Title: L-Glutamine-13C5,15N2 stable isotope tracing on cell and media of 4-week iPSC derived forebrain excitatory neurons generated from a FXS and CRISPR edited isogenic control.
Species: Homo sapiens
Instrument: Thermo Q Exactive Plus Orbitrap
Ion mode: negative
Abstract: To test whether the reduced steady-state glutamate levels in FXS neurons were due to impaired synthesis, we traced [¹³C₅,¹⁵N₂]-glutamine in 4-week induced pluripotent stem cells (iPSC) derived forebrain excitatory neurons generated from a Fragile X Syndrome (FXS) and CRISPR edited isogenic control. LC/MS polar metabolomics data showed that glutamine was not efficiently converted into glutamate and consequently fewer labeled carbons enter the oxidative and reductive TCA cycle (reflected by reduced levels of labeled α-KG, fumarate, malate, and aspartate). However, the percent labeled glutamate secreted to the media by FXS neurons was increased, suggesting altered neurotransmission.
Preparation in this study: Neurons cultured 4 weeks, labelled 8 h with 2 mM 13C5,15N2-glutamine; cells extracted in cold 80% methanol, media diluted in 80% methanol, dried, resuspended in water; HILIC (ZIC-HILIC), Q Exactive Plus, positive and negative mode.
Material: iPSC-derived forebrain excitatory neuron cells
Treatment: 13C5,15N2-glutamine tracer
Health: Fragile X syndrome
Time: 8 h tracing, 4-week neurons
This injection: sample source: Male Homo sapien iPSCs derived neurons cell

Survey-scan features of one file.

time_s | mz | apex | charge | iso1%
11 | 114.055 | 1.0e6 | - | -
15 | 106.040 | 6.5e6 | - | -
23 | 116.927 | 1.4e6 | - | -
40 | 114.055 | 9.9e5 | - | -
57 | 106.040 | 5.8e6 | - | -
69 | 106.040 | 1.1e7 | - | -
69 | 91.029 | 1.6e6 | - | -
72 | 166.053 | 1.2e6 | - | -
75 | 91.029 | 1.5e6 | - | -
81 | 106.040 | 1.2e7 | - | -
88 | 134.035 | 1.2e6 | - | -
94 | 106.040 | 1.9e7 | - | -
101 | 107.035 | 7.5e6 | - | -
104 | 106.040 | 4.2e7 | - | -
108 | 83.024 | 1.1e7 | - | -
108 | 109.040 | 9.5e6 | - | -
108 | 145.051 | 7.7e6 | 1 | 8
108 | 148.051 | 3.7e6 | - | -
108 | 92.024 | 3.6e6 | 1 | 5
108 | 136.051 | 3.2e6 | - | -
108 | 122.035 | 2.9e6 | - | -
108 | 82.040 | 2.4e6 | - | -
108 | 99.019 | 2.4e6 | - | -
108 | 162.066 | 2.0e6 | - | -
108 | 110.035 | 1.9e6 | - | -
108 | 108.019 | 1.6e6 | - | -
108 | 138.066 | 1.4e6 | - | -
108 | 187.062 | 1.4e6 | - | -
108 | 161.046 | 1.2e6 | - | -
108 | 137.035 | 1.2e6 | - | -
108 | 125.035 | 1.2e6 | - | -
108 | 94.003 | 1.1e6 | - | -
108 | 75.007 | 1.0e6 | - | -
114 | 82.028 | 3.7e6 | - | -
114 | 107.024 | 2.4e6 | 1 | 7
114 | 81.044 | 2.2e6 | 1 | 5
114 | 95.024 | 1.6e6 | - | -
114 | 86.023 | 1.6e6 | - | -
114 | 149.046 | 1.5e6 | - | -
114 | 114.018 | 1.4e6 | - | -
